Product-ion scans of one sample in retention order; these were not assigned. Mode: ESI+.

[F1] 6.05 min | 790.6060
ions = {184.0730: 14, 369.3517: 2, 732.5535: 100, 790.6054: 19}

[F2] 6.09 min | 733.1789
ions = {86.0979: 3, 125.0004: 6, 184.0735: 100, 185.0764: 19, 731.2148: 4}

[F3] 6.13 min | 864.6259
ions = {266.2841: 2, 284.2988: 3, 522.5229: 37, 540.5350: 96, 679.5601: 5, 702.5841: 3, 702.6049: 3, 723.5432: 5, 806.5632: 5, 864.6351: 100}

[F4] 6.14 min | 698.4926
ions = {119.0861: 14, 413.3163: 2, 547.3962: 3, 561.3839: 3, 681.4729: 100, 698.5029: 40}

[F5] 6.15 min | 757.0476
ions = {125.0009: 4, 146.9837: 2, 184.0727: 100, 185.0754: 7, 476.3214: 4, 478.3287: 2, 571.4702: 8, 572.4723: 3, 573.4756: 4, 597.4822: 4, 598.4855: 5, 695.4526: 11, 696.4805: 4, 697.4639: 5, 721.4720: 4, 721.4913: 4, 722.4706: 6, 732.5555: 42, 733.5549: 31, 754.5316: 45, 755.5446: 33, 757.0583: 27}

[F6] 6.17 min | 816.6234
ions = {184.0730: 12, 758.5685: 100, 816.6182: 24}

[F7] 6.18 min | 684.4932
ions = {159.1132: 2, 224.2385: 2, 253.2667: 2, 264.2703: 6, 265.2693: 6, 266.2729: 2, 271.2407: 4, 282.2811: 1, 287.2446: 1, 322.1981: 3, 322.2143: 19, 349.2689: 3, 363.2896: 37, 486.3060: 2, 502.5071: 3, 504.4931: 2, 506.5095: 2, 522.5191: 3, 543.4807: 13, 612.5100: 2, 682.3463: 2, 684.4980: 100}

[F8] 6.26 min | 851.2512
ions = {266.9998: 7, 342.0155: 6, 355.0703: 15, 356.0650: 12, 356.0831: 8, 371.1029: 16, 372.0986: 7, 429.0977: 5, 445.1251: 8, 446.1129: 6, 446.1353: 6, 577.1302: 5, 623.5033: 25, 651.5511: 7, 652.5407: 11, 665.5555: 11, 666.5495: 17, 666.5736: 7, 764.5129: 16, 769.5541: 6, 816.2054: 5, 851.2552: 100}

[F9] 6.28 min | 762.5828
ions = {184.0724: 10, 185.0756: 5, 186.0772: 5, 187.0799: 1, 577.5189: 16, 621.4839: 2, 621.5348: 1, 719.4556: 1, 758.5625: 1, 762.5807: 100}

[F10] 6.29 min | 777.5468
ions = {184.0708: 6, 478.3152: 2, 504.3508: 2, 591.5275: 6, 591.5562: 2, 592.5369: 75, 635.5006: 2, 636.4146: 2, 636.5093: 15, 690.5006: 2, 719.6024: 4, 746.5491: 4, 746.5820: 2, 746.5931: 3, 747.5479: 3, 748.4974: 2, 748.5956: 3, 760.5297: 2, 768.5433: 4, 769.5567: 11, 770.5570: 4, 777.5492: 100}

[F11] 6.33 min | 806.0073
ions = {184.0732: 24, 601.5368: 3, 623.5027: 16, 649.5215: 9, 650.5251: 6, 746.5818: 4, 747.4900: 15, 747.5752: 100, 748.5699: 6, 784.5854: 4, 784.6240: 2, 785.5658: 4, 785.6003: 6, 785.6331: 2}

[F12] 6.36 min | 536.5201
ions = {236.2367: 3, 250.2534: 6, 262.2533: 66, 264.2683: 2, 280.2637: 8, 488.4836: 3, 500.4838: 9, 518.4937: 100}

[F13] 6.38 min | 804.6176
ions = {184.0736: 16, 649.5219: 13, 746.5706: 100, 804.6137: 73}

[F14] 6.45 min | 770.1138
ions = {184.0735: 16, 339.2898: 6, 340.2901: 6, 341.2967: 5, 342.2999: 4, 579.5313: 2, 580.5347: 16, 581.5383: 9, 601.5122: 3, 625.5145: 11, 626.5228: 23, 627.5291: 34, 628.5280: 100, 629.5305: 50, 766.5664: 3}

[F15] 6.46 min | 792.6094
ions = {184.0727: 14, 607.5576: 7, 650.5184: 3, 651.5304: 54, 734.5685: 100}

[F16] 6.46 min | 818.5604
ions = {184.0726: 33, 185.0747: 5, 605.5396: 4, 632.5721: 6, 633.5565: 7, 633.5941: 3, 635.5078: 8, 642.4068: 2, 649.5245: 20, 675.5228: 6, 676.5275: 3, 676.5547: 6, 677.5420: 100, 731.6118: 2, 734.5771: 7, 735.5689: 60, 759.4788: 3, 759.5081: 7, 760.5876: 53, 784.5886: 4, 810.5970: 2}

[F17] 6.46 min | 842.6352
ions = {184.0719: 10, 657.5704: 5, 784.5850: 100, 842.6351: 21}

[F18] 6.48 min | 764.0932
ions = {184.0716: 12, 186.0840: 2, 214.0822: 3, 579.5367: 100, 623.5016: 69, 625.5155: 7, 721.4712: 9, 734.5622: 3, 756.5419: 5}

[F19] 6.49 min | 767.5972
ions = {339.2894: 11, 340.2932: 11, 625.5184: 18, 626.5203: 100}

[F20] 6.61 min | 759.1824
ions = {184.0724: 100, 185.0708: 9, 185.0820: 4, 496.3571: 3}

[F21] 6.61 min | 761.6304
ions = {86.0980: 5, 125.0002: 12, 166.0628: 2, 184.0732: 100, 184.8570: 8, 184.9661: 5, 185.0750: 48, 496.3411: 4, 497.3437: 5, 505.3465: 3, 523.3580: 3, 578.5193: 4, 759.1606: 26}

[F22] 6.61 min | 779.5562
ions = {163.0269: 1, 184.0725: 2, 445.2639: 1, 445.2966: 1, 478.3122: 3, 478.3377: 3, 479.3226: 2, 497.3591: 1, 504.3432: 9, 577.5118: 2, 577.5282: 2, 578.5095: 1, 578.5376: 1, 593.5491: 1, 594.5541: 1, 637.5044: 1, 638.4491: 1, 638.5200: 20, 651.4410: 6, 761.5860: 19, 777.0872: 1, 779.5572: 100}

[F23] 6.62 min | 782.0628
ions = {86.0990: 4, 146.9787: 7, 184.0719: 55, 185.0779: 5, 467.2433: 3, 577.5007: 4, 577.5237: 21, 589.1918: 2, 599.5012: 67, 640.5549: 9, 723.4958: 100, 760.5837: 72, 761.5854: 79, 761.6377: 4, 762.5894: 58, 782.0588: 4}

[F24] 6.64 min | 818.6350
ions = {184.0723: 13, 677.5471: 3, 760.5834: 100, 818.6362: 23}

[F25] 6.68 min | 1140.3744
ions = {184.0728: 12, 760.5893: 100, 760.6197: 7, 762.5809: 8, 786.6130: 8, 810.5614: 4, 810.5980: 41, 810.6172: 17, 810.6384: 10}

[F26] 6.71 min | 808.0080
ions = {146.9815: 6, 184.0725: 44, 185.0749: 6, 504.3395: 2, 603.5399: 13, 625.5155: 51, 652.5690: 3, 749.5129: 73, 786.6020: 73, 787.6044: 100, 788.6096: 49, 805.9911: 4}

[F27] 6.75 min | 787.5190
ions = {86.0982: 4, 125.0002: 10, 166.0630: 2, 184.0732: 100, 184.8568: 6, 184.9624: 6, 185.0755: 37, 504.3433: 3, 505.3505: 4, 522.3535: 3, 523.3594: 7, 604.5410: 3, 785.0941: 24}

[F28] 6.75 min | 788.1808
ions = {86.0978: 3, 125.0002: 6, 184.0732: 100, 185.0761: 31, 186.0779: 7, 785.0889: 3, 786.0898: 3}

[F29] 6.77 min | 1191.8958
ions = {184.0737: 11, 749.5144: 5, 774.6046: 3, 786.5888: 74, 786.6268: 22, 786.6548: 4, 787.6107: 100, 788.5859: 23, 788.6165: 28, 789.5899: 4, 808.5760: 44, 808.6326: 9, 809.5851: 49, 809.6296: 12, 810.5984: 59, 811.6021: 33, 1191.8981: 58}

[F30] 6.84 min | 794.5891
ions = {651.5358: 7, 652.5383: 11, 653.5441: 100}

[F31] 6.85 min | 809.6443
ions = {184.0727: 100, 604.5381: 9, 625.5228: 4, 626.5207: 27, 749.5000: 4, 750.5123: 43, 791.6437: 4}

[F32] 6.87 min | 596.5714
ions = {59.0620: 82, 59.0707: 22, 123.1183: 23, 141.0947: 59, 193.0800: 20, 207.1074: 91, 225.1135: 74, 253.1292: 50, 282.2778: 12, 309.1613: 37, 505.3937: 24, 519.4456: 16, 561.4835: 100, 579.4970: 34}

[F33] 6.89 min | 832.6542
ions = {184.0730: 12, 603.5308: 2, 604.5379: 7, 745.5551: 7, 774.6035: 100, 832.6527: 33}

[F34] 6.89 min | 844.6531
ions = {184.0726: 10, 703.5634: 8, 786.5999: 100}

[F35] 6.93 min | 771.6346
ions = {184.0724: 4, 341.3023: 3, 342.3076: 5, 343.3098: 4, 628.5378: 24, 629.5409: 21, 630.5436: 100}

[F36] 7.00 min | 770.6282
ions = {184.0732: 12, 341.3049: 4, 342.3091: 5, 343.3114: 3, 627.5349: 10, 628.5386: 14, 629.5449: 100}

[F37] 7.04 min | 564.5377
ions = {236.2377: 4, 250.2532: 3, 252.2658: 4, 262.2527: 33, 264.2691: 15, 280.2616: 3, 282.2837: 4, 516.5157: 4, 528.5211: 16, 546.5278: 100, 564.5320: 36}

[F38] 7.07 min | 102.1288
ions = {58.0695: 2, 60.0472: 81, 60.0834: 21, 61.0714: 2, 74.0999: 2, 102.1291: 100}

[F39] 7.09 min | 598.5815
ions = {59.0638: 29, 264.2597: 37, 329.1617: 3, 329.2841: 14, 535.5266: 100, 581.4754: 18}

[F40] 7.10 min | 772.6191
ions = {184.0728: 12, 629.5479: 10, 630.5541: 15, 631.5555: 100}

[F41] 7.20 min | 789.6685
ions = {86.0978: 5, 125.0001: 11, 184.0725: 100, 184.8566: 6, 184.9613: 6, 185.0749: 41, 505.3481: 2, 524.3719: 4, 525.3738: 6, 606.5511: 4, 787.1018: 27}

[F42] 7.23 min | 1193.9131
ions = {184.0735: 8, 627.5275: 5, 751.5233: 7, 752.5293: 5, 788.6171: 90, 789.6194: 41, 790.6238: 3, 810.5999: 100, 811.5970: 54, 812.6150: 2, 1193.9095: 64}

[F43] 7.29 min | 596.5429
ions = {297.2421: 17, 299.2586: 13, 311.2583: 38, 325.2746: 37, 337.2734: 7, 339.2893: 25, 561.4894: 100, 579.4980: 10}

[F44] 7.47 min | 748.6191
ions = {184.0724: 19, 605.5513: 2, 606.5543: 3, 607.5540: 23, 748.6147: 100}

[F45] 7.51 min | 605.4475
ions = {159.0811: 2, 193.0393: 2, 213.1617: 3, 215.1417: 4, 223.0523: 10, 241.0638: 3, 243.1711: 2, 271.2051: 12, 279.1134: 39, 297.1269: 5, 335.1797: 29, 339.2938: 2, 343.0850: 5, 353.1933: 2, 361.0954: 3, 417.1657: 2, 437.1361: 3, 493.1926: 5, 549.2466: 6, 587.4972: 4, 587.5173: 4, 605.4516: 100}

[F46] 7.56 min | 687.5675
ions = {149.0222: 2, 280.1620: 2, 294.2322: 2, 311.2426: 3, 312.2385: 4, 313.2451: 2, 339.2932: 10, 340.2954: 21, 341.2971: 22, 342.3015: 8, 364.3068: 2, 387.2878: 2, 388.2955: 2, 392.2854: 3, 439.2159: 3, 495.2748: 3, 551.3311: 2, 607.3878: 3, 652.5024: 2, 652.5305: 10, 670.5445: 21, 687.5674: 100}

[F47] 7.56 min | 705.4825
ions = {184.0733: 14, 258.2550: 2, 282.2856: 2, 294.3154: 2, 307.3007: 3, 308.2917: 2, 313.2742: 48, 314.2775: 43, 392.2931: 27, 393.2949: 24, 420.3257: 2, 423.3727: 2, 436.2937: 2, 437.2878: 7, 551.3394: 3, 551.3576: 2, 563.5358: 8, 564.5443: 34, 607.4041: 6, 663.4498: 6, 687.5590: 5, 705.4817: 100}

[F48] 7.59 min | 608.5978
ions = {285.2442: 4, 309.2406: 19, 311.2668: 4, 313.2779: 7, 327.0760: 4, 328.0798: 3, 337.2694: 4, 338.2179: 3, 339.2887: 100, 341.3012: 7, 383.1395: 5, 384.1502: 6, 439.1995: 8, 440.2062: 22, 495.2641: 18, 496.2691: 57, 496.3142: 2, 551.3207: 6, 552.3299: 55, 573.4863: 56, 591.5074: 5, 608.6049: 2}

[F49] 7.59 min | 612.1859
ions = {311.2583: 18, 312.2618: 28, 313.2660: 17, 314.2770: 5, 315.2794: 3, 338.2778: 3, 339.2888: 28, 340.2936: 46, 341.2967: 27, 575.5016: 3, 576.5071: 29, 577.5098: 100, 594.5167: 3, 595.5201: 9, 612.1826: 7}

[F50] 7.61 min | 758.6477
ions = {125.0014: 4, 184.0733: 94, 256.2575: 3, 470.3541: 4, 578.5884: 71, 589.5583: 6, 596.5966: 100, 617.5409: 16, 617.5641: 11, 756.1799: 5, 758.6572: 47}

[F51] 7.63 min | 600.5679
ions = {299.2590: 10, 300.2624: 17, 301.2643: 9, 311.2615: 2, 312.2648: 6, 313.2675: 6, 327.2929: 4, 328.2940: 8, 329.2978: 7, 339.2898: 8, 340.2920: 15, 341.2966: 16, 563.5086: 4, 564.5129: 3, 565.5106: 100, 583.5027: 4, 583.5294: 6}

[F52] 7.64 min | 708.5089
ions = {383.1404: 1, 439.2055: 4, 495.2694: 18, 551.3272: 14, 567.5599: 2, 607.3912: 25, 663.4550: 56, 708.5110: 100}

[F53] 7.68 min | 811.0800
ions = {184.0732: 90, 587.5844: 12, 626.6036: 36, 627.5209: 21, 627.5741: 62, 627.6022: 50, 628.5447: 11, 628.5803: 13, 628.6158: 13, 630.6218: 34, 631.6278: 20, 648.6308: 55, 649.6260: 30, 669.5856: 50, 670.5748: 38, 750.5817: 12, 751.5670: 100, 751.5948: 35, 751.6238: 24, 752.5139: 13, 752.5742: 67, 752.6266: 10}

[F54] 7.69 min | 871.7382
ions = {184.0731: 14, 813.6839: 100}

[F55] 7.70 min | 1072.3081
ions = {221.0835: 1, 223.0603: 1, 266.9984: 2, 281.0500: 4, 297.0829: 1, 341.0164: 4, 355.0704: 13, 371.0997: 13, 429.0891: 10, 445.1191: 10, 503.1088: 5, 519.1416: 2, 577.1187: 2, 664.4561: 1, 665.4774: 1, 681.4820: 1, 799.1832: 1, 815.2331: 1, 1021.2429: 1, 1037.2753: 10, 1068.9319: 1, 1072.3105: 100}

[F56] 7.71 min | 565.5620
ions = {281.2950: 8, 282.2806: 20, 283.2806: 1, 299.3051: 9, 309.3263: 8, 310.3105: 20, 327.3381: 7, 547.5346: 1, 547.5578: 2, 565.5645: 100}

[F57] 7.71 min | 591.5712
ions = {133.0903: 47, 195.1223: 100, 196.1314: 26, 266.2533: 18, 283.2823: 11, 291.2253: 8, 292.2282: 19, 308.3056: 7, 309.0453: 12, 309.2870: 62, 309.3058: 8, 310.2789: 51, 310.2902: 12, 327.3113: 40, 377.3271: 13, 447.3494: 52, 448.3538: 93, 448.3772: 21, 573.4944: 16, 574.3970: 58, 574.4202: 21, 574.4632: 26}

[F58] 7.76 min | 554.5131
ions = {81.0712: 3, 85.1014: 2, 193.1913: 4, 264.2638: 7, 265.2684: 3, 265.2824: 3, 266.2707: 5, 266.2822: 2, 273.2559: 18, 283.2793: 4, 291.2691: 32, 335.2942: 100, 337.3044: 5, 371.0994: 6, 379.3284: 2, 397.3333: 15, 536.5294: 2, 536.5453: 9, 537.4123: 2, 537.4587: 4, 537.4930: 51, 554.5142: 90}

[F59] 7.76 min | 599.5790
ions = {299.2570: 9, 300.2584: 10, 311.2578: 4, 312.2589: 5, 313.2730: 14, 314.2758: 16, 325.2735: 6, 326.2761: 8, 327.2890: 7, 328.2920: 8, 339.2877: 7, 340.2933: 10, 564.5059: 100, 582.5141: 7}

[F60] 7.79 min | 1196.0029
ions = {589.4979: 15, 603.4988: 26, 613.5322: 5, 615.4944: 100, 615.5334: 5, 629.4963: 19, 641.5229: 26, 730.3011: 9, 842.6706: 28, 1195.9987: 33}

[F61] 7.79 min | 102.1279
ions = {57.0741: 1, 58.0683: 2, 60.0477: 59, 60.0831: 30, 61.0677: 2, 84.0823: 3, 102.1292: 100}

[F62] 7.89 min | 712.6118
ions = {133.1013: 2, 175.1485: 2, 213.1628: 2, 227.1799: 2, 241.1944: 4, 255.2108: 3, 265.2524: 2, 321.2582: 8, 339.2884: 83, 389.3056: 5, 391.3264: 3, 413.3062: 23, 439.3400: 3, 599.4677: 2, 625.4921: 2, 677.5515: 87, 695.5580: 100}

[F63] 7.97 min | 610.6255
ions = {265.2534: 2, 309.2427: 2, 311.2579: 37, 313.2741: 21, 326.3008: 3, 337.2704: 5, 339.2888: 58, 341.3023: 9, 354.3401: 2, 355.0744: 4, 575.5004: 100, 577.5035: 3, 577.5273: 6, 592.5883: 4, 593.5018: 4, 593.5256: 5}

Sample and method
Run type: pooled QC
Method: positive mode QTOF lipidomics
Project: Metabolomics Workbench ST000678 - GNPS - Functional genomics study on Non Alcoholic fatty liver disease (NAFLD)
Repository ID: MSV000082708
